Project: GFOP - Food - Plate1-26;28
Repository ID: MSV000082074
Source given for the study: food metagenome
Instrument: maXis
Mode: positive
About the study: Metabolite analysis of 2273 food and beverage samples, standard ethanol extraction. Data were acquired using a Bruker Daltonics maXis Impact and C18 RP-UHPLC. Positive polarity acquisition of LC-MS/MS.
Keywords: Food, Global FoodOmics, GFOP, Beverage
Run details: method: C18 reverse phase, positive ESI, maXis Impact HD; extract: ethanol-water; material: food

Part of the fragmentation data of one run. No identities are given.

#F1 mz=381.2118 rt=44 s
136.0620	12
141.1027	18
162.0782	26
169.0975	11
188.0585	17
192.0500	10
206.0654	17
213.1227	44
234.0629	12
252.0721	100

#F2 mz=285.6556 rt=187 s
103.0565	10
105.0432	5
120.0802	100
121.0850	10
140.1056	5
175.1192	6

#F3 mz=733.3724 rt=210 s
199.0710	9
256.0925	18
274.0998	14
357.1393	10
360.2334	8
375.1512	10
530.3383	12
668.8478	8
677.4107	16
733.3730	100

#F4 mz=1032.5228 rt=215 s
266.1501	23
337.1868	32
408.2232	19
460.2575	27
465.2428	16
671.3329	100
672.3370	28
765.3756	11
933.4600	30
934.4691	18

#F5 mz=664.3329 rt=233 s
129.1034	5
147.1079	4
215.1388	8
237.1202	8
392.2401	11
435.7538	5
471.3326	5
539.9972	4
622.0258	100
623.0283	12

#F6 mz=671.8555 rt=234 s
129.1013	28
136.0728	15
171.1469	16
172.1150	18
217.1349	100
226.1190	22
245.1317	93
246.1320	13
327.1654	25
344.1975	41

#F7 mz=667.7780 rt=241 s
120.0793	3
129.1000	6
226.1187	3
540.0017	4
584.2782	4
622.0276	100
623.0291	13
624.0329	4
665.3291	4
667.7838	7

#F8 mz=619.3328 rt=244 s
331.9534	9
393.9690	18
413.9734	11
415.9688	12
455.9856	14
475.9909	19
477.9867	34
540.0037	100
541.0070	9
558.0135	35

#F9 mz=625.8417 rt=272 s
393.9724	2
477.9875	4
478.9931	2
539.9998	7
541.0052	8
558.0148	4
559.0160	3
622.0251	41
623.0283	100
624.0310	19

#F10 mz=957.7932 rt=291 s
129.1024	8
147.0740	14
155.0789	19
159.0890	20
244.1277	100
245.1313	14
301.1472	76
302.1506	16
414.2355	8
658.3103	8

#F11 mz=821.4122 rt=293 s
129.1016	27
159.0904	100
215.1001	20
328.1943	38
356.7051	19
430.2768	20
655.3857	37
656.3870	19
712.4081	75
713.4109	29

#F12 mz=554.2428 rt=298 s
148.0007	4
484.2450	2
518.2203	3
520.2695	3
536.1909	2
536.2333	6
538.2790	4
554.2426	100

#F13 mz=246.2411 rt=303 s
106.0848	10
202.2101	5
228.2290	16
229.2332	4
246.2401	100

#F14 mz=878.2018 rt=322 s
159.0901	86
186.1222	23
441.2814	100
441.7814	46
442.2796	22
469.7907	52
470.2914	40
472.3173	29
585.4037	41
656.4411	48

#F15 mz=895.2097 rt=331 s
120.0792	42
217.1355	92
245.1298	100
284.1233	51
392.1984	32
431.1904	23
666.3531	25
779.4376	18
834.1801	18
850.4681	17

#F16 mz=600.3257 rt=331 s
104.1046	12
152.0552	100
153.0601	7
184.0712	51
582.3183	5
600.3295	10

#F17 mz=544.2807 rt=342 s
141.0459	7
156.0562	4
202.0636	26
216.0782	8
244.0740	100
245.0759	12
413.3404	5

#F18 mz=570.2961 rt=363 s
141.0463	7
156.0572	2
158.0738	5
202.0631	33
203.0616	4
244.0733	100
245.0780	16
246.0723	5
570.2903	2

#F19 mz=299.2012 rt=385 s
104.1074	64
149.0115	28
167.0223	29
180.9583	32
184.0735	100
228.9755	32
241.0136	22
284.2924	28

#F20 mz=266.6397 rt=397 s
104.1072	55
112.9904	40
124.9993	36
131.0014	32
136.9306	53
149.0114	32
180.9562	43
184.0703	100
198.9666	28
216.9749	43

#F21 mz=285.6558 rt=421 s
104.1065	60
131.0015	25
136.9288	20
154.9437	33
172.9509	18
184.0720	100
190.9600	22
198.9669	40
210.9667	20
216.9772	44

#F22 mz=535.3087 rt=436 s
287.1308	100
288.1342	19
289.1341	3
305.1409	82
306.1437	15
307.1447	2
323.1520	3

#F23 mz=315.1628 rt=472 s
97.9670	5
115.9769	4
123.0105	5
128.9857	5
146.9967	6
165.0070	3
179.0365	5
203.0575	4
225.0791	4
315.1617	100

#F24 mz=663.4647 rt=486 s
622.0347	9
663.4653	100

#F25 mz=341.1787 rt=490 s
146.9973	2
183.0333	3
201.0433	3
211.0615	4
223.0618	3
224.0694	3
241.0751	8
251.0950	3
339.1613	2
341.1782	100

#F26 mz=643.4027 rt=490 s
341.1787	100
342.1821	22
343.1836	4
359.1891	11
360.1927	3

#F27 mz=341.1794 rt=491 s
110.9742	3
123.0098	3
141.0215	3
183.0317	3
189.0447	6
201.0411	3
211.0623	4
241.0738	8
269.1020	3
341.1780	100

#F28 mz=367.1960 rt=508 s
123.0092	4
141.0210	4
147.1137	4
169.0537	3
209.0469	4
227.0597	4
237.0773	3
267.0884	4
329.2437	3
367.1951	100

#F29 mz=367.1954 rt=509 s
197.0470	5
227.0527	5
324.3267	6
367.1936	100

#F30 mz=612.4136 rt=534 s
184.0740	5
612.4153	100

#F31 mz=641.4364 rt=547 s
283.2646	5
639.3764	3
641.4366	100

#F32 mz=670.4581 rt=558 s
622.0255	4
667.4079	6
668.4073	4
670.4560	100

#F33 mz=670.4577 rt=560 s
311.2947	3
667.4041	6
668.4018	3
670.4571	100

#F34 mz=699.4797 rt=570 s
184.0727	11
699.4784	100

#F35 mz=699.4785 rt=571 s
184.0744	7
447.2900	3
699.4777	100

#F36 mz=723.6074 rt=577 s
86.0970	3
184.0739	95
185.0738	7
720.5583	6
721.5693	3
723.6023	100

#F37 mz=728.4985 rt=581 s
184.0737	100
185.0738	3
305.2833	3
339.2884	13
340.2968	5
392.2909	3
587.5411	3
728.4967	71

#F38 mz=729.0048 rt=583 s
93.0685	3
125.0006	3
135.1165	3
184.0733	79
185.0774	3
339.2899	25
340.2920	3
727.4775	3
729.0014	100

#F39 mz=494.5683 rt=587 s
184.0729	10
492.5607	9
494.5684	100

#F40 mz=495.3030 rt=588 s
492.5535	2
493.5576	1
495.3016	100

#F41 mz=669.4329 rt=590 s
622.0263	4
646.4249	8
646.9324	4
647.4323	3
667.3986	7
669.4313	100

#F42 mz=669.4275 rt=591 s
311.3017	5
622.0242	5
646.4272	11
646.9286	8
647.4363	4
667.4050	25
669.4299	100

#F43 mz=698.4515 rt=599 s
140.0676	2
184.0747	3
313.2707	3
339.2912	4
675.4434	7
675.9505	9
698.4532	100

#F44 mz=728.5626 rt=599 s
95.0851	7
184.0720	70
292.2956	6
339.2901	100
340.2926	36
341.2924	8
390.2764	9
587.5475	8
588.5453	6
591.5336	7

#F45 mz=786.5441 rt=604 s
184.0731	100
185.0767	5
603.5351	5
605.5507	2
786.5407	34

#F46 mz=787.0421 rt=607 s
184.0731	90
185.0767	9
186.1254	2
505.3437	2
603.5336	6
605.5475	2
785.5265	6
787.0422	100

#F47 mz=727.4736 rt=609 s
184.0737	16
305.2819	4
339.2917	37
340.2947	12
390.2791	6
587.5410	3
704.4695	4
704.9725	7
705.4651	2
727.4750	100

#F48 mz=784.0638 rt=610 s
125.0010	2
184.0740	100
185.0735	6
186.0783	2
389.2464	3
447.2908	3
603.5437	4
679.4641	3

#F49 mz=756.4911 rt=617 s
184.0733	29
361.2749	1
417.2484	2
475.2887	2
618.5564	1
733.4918	4
733.9882	2
734.4886	2
753.4482	1
756.4942	100

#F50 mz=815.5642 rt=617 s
184.0734	100
185.0745	6
195.0005	3
679.5690	3
815.5612	97

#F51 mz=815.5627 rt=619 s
175.1384	1
184.0736	45
185.0764	3
186.0776	1
186.1233	2
337.1039	3
389.2509	1
447.2914	2
679.4579	1
815.5618	100

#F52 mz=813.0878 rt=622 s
184.0733	100
185.0776	6
207.9983	3
389.2528	2
447.2880	3
563.4024	3
621.4135	3
679.4522	3
810.5929	2

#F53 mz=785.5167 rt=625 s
87.0439	3
184.0729	74
185.0783	4
417.2484	3
603.5403	4
605.5604	3
649.4149	2
762.5082	3
763.0297	3
785.5150	100

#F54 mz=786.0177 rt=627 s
184.0736	44
185.0767	2
417.2502	2
533.3254	2
603.5422	2
649.4041	2
762.5065	5
763.0159	3
763.5148	2
786.0173	100

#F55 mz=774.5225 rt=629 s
87.0436	5
184.0732	100
185.0760	7
195.0018	13
417.2430	7
475.2911	8
649.4165	7
765.4919	5
771.5161	5
772.5875	10

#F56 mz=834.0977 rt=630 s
117.0908	13
175.1322	7
184.0733	100
185.0757	7
389.2484	9
447.2940	7
505.3347	13
563.3741	8
621.4256	8
679.4600	7

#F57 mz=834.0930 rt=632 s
117.0911	20
157.1046	15
175.1339	15
184.0728	100
389.2493	23
447.2940	27
505.3333	18
563.3812	26
621.4186	17
679.4602	22

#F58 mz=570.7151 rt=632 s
570.0471	11
570.3817	6
570.7202	100
571.0509	78

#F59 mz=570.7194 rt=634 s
184.0707	6
570.7187	100

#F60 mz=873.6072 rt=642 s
184.0732	9
795.5455	2
853.5842	2
871.7390	6
873.6030	100

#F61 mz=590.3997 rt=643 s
587.5518	10
588.5469	7
590.4006	100

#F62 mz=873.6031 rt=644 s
117.0932	2
175.1340	2
184.0733	5
389.2449	2
447.2950	2
563.3826	1
621.4152	1
795.5485	2
871.7386	4
873.6039	100

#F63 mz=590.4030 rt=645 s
310.3122	4
389.2541	4
587.5526	6
588.5655	3
590.4011	100

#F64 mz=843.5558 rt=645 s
87.0462	1
184.0704	3
229.1423	2
591.3722	1
649.4307	1
707.4484	2
766.4905	1
820.5529	2
841.0733	2
843.5557	100

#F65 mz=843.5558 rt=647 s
87.0454	2
184.0715	2
417.2548	1
475.2895	1
533.3334	2
591.3815	3
649.4127	2
707.4578	1
820.5506	2
843.5568	100

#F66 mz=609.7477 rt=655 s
607.5293	7
609.7482	100

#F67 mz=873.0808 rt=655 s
87.0462	2
117.0927	2
175.1333	2
184.0729	2
200.1219	2
533.3315	2
707.4612	2
765.4936	2
849.5709	2
873.0797	100

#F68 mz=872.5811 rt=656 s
417.2489	2
475.2933	3
533.3304	2
591.3730	2
649.4139	1
707.4584	1
765.5060	2
823.5527	1
849.5792	2
872.5775	100

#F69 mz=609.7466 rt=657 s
325.3185	2
447.2853	2
607.5311	2
609.7477	100

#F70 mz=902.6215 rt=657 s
186.1238	3
505.3236	2
563.3745	1
621.4264	2
737.4997	2
795.5466	2
872.5815	2
873.0919	1
899.7709	1
902.6241	100

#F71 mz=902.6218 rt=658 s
99.0807	1
117.0899	1
175.1330	2
389.2607	2
505.3353	1
563.3857	2
679.4593	1
795.5466	1
898.7636	1
902.6249	100

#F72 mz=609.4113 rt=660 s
380.7404	1
505.3359	2
609.4122	100

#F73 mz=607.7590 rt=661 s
282.3137	92
313.2003	94
438.2827	78
563.3781	80
605.4149	100

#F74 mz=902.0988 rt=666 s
200.1198	3
417.2436	2
475.2871	2
533.3401	2
591.3773	2
649.4128	2
707.4541	2
898.7623	2
899.7573	2
902.1005	100

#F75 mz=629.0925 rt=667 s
380.2458	4
447.2928	4
629.0968	100

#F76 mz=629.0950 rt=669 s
447.2805	2
621.4135	2
625.9101	2
629.0948	100

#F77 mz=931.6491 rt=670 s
331.2298	2
795.5374	2
901.5953	3
902.0848	2
931.6429	100

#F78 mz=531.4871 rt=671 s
336.7927	4
381.8028	5
426.8026	4
531.4881	100

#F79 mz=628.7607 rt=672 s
157.1039	1
371.2491	1
438.2847	1
447.2903	1
496.3374	1
496.8301	1
505.3275	1
563.3583	1
625.4100	1
628.7601	100

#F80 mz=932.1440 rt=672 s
117.0911	1
186.1245	1
505.3329	1
563.3881	1
795.5474	1
930.6318	13
932.1461	100

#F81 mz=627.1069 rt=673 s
313.2052	9
380.2489	9
389.2519	10
409.7782	9
542.0073	11
623.3792	9
624.0344	100
624.3843	16
625.0341	22
625.3107	9

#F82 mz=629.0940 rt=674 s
186.1221	1
380.2484	1
389.2557	2
409.2653	1
438.2910	1
447.2945	2
496.8445	1
505.3372	1
621.4131	1
629.0956	100

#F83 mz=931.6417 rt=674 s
157.1037	2
389.2525	2
505.3319	1
621.4240	2
679.4644	1
707.4554	2
795.5432	1
823.5519	1
929.1646	2
931.6413	100

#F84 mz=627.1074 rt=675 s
409.2676	10
438.2820	15
505.3329	13
623.0439	9
623.3673	19
624.0355	100
624.3828	25
625.0441	9
625.3073	12
625.4033	11

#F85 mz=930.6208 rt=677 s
200.1234	2
475.2830	2
533.3323	2
591.3726	2
649.4120	2
707.4506	2
765.5008	2
928.1404	2
928.6506	2
930.6193	100

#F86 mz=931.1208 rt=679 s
417.2485	1
533.3340	1
563.3766	1
591.3717	1
649.4080	2
765.4968	2
823.5442	1
928.6332	2
929.1425	1
931.1201	100

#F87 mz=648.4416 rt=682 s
447.2849	2
505.3371	2
648.4415	100

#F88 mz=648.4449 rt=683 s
264.2704	3
563.3850	1
648.4433	100

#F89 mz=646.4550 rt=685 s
371.2392	84
380.2467	89
389.2514	100
409.2730	90
496.8314	90
564.3818	98
603.4097	88
632.7739	99

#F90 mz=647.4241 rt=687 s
380.2494	6
409.2715	5
438.2904	4
467.3102	6
505.3352	4
563.3744	5
621.4194	4
632.4169	4
632.7635	5
647.4243	100

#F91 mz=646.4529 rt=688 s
264.2709	55
409.2652	44
409.7633	47
438.2885	50
447.2999	100
563.3834	65
621.4111	54
622.4313	54
632.0920	50
632.4348	57

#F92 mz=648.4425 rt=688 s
351.2211	1
409.2717	1
438.2892	1
467.3081	1
505.3376	1
621.4252	1
632.0952	2
632.4193	1
632.7647	1
648.4430	100

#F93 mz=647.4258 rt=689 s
351.2202	3
380.7458	4
389.2548	4
409.2693	4
467.8143	3
525.3526	3
563.3754	5
621.4144	4
632.0776	7
647.4236	100

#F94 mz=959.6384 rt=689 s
157.1234	2
200.1221	1
215.1472	2
533.3366	2
649.4166	1
679.4590	2
823.5422	2
957.1611	3
957.6761	2
959.6433	100

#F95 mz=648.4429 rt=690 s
117.0918	1
447.2913	1
467.3062	1
505.3405	1
621.4209	1
632.0984	1
632.4222	1
632.7635	1
633.0839	1
648.4417	100

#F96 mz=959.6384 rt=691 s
157.1219	1
184.8957	1
206.1383	2
475.2892	1
533.3362	2
534.3406	2
707.4645	2
795.5568	2
957.1559	2
959.6425	100

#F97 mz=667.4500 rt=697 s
510.5625	3
646.4291	5
651.4451	4
665.4382	3
667.4531	100

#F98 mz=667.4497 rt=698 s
423.7715	2
651.4265	2
651.7681	2
667.4516	100

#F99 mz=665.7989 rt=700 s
313.1968	40
351.2248	46
409.2659	58
438.2964	59
447.2937	84
475.2982	82
621.4196	54
651.4428	73
651.7668	100
652.1072	52

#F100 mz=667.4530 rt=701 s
87.0437	1
175.1343	1
409.7668	1
438.2913	1
447.2889	1
467.3033	2
651.4379	2
651.7775	3
652.0947	1
667.4517	100

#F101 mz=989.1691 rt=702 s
117.0869	3
533.3370	3
707.4703	3
765.5117	3
989.1618	100

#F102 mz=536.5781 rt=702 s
132.9877	3
134.9997	3
282.2817	3
284.2953	4
536.5792	100

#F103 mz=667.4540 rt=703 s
117.0903	1
409.2664	1
438.2961	1
496.3328	1
496.8349	1
505.3375	1
651.4440	3
651.7611	2
652.1066	2
667.4526	100

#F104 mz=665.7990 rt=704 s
351.2299	49
371.2425	46
409.2663	54
438.2897	96
438.7904	65
447.2932	71
651.4405	82
651.7767	100
652.1120	49
663.4517	61

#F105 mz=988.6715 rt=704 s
649.4116	4
986.1833	4
988.6622	100

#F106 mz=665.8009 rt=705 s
380.2445	72
447.2975	54
467.8171	39
496.3293	54
510.5674	35
525.3530	41
533.3303	39
621.4261	52
651.4382	100
651.7764	94

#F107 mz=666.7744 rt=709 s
409.2689	18
439.2014	22
495.2700	79
496.2722	33
551.3268	57
552.3296	35
607.3931	35
608.3962	20
663.4592	14
666.7762	100

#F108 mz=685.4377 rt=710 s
685.4383	100

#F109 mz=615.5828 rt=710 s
615.5801	100

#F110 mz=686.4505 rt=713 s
423.2670	3
452.2857	2
667.7792	2
670.7871	2
671.1227	6
671.4512	3
683.4336	5
684.4447	2
686.4513	100

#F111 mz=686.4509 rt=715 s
438.2936	2
533.3316	2
670.7870	3
671.1210	4
671.4444	2
671.7849	3
683.3889	2
683.4439	2
686.4518	100

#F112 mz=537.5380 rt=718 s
281.2955	14
282.2798	100
283.2827	21
299.3066	27
300.3093	6
535.3278	4
537.5378	3

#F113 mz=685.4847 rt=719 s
135.0041	73
438.2871	51
447.2927	50
475.2854	57
559.5193	97
670.7790	86
671.1166	100
671.4366	61
683.3787	72
683.4496	91

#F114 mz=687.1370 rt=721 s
389.2509	1
447.2945	1
467.8152	1
496.8344	1
545.3602	1
621.4233	1
670.7843	3
671.1094	1
685.4365	11
687.1357	100

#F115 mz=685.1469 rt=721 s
389.2519	90
409.2721	100
467.3098	82
467.8102	77
496.8421	86
525.8570	79
670.7782	98
671.1268	92
683.3611	74
683.4393	90

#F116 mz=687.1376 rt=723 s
351.2284	1
438.2889	1
467.3110	1
467.8141	1
496.3299	1
505.3321	1
670.7778	1
671.4545	1
685.4367	9
687.1369	100

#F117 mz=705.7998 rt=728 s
135.0030	8
481.3193	4
686.8004	11
687.1407	11
687.4705	7
687.8105	3
690.1212	8
690.4609	5
690.8029	6
705.8029	100

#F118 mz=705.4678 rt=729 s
135.0030	3
394.2420	3
539.8481	3
669.9363	3
687.1440	8
690.1237	6
690.4642	8
690.8040	4
703.4213	3
705.4664	100
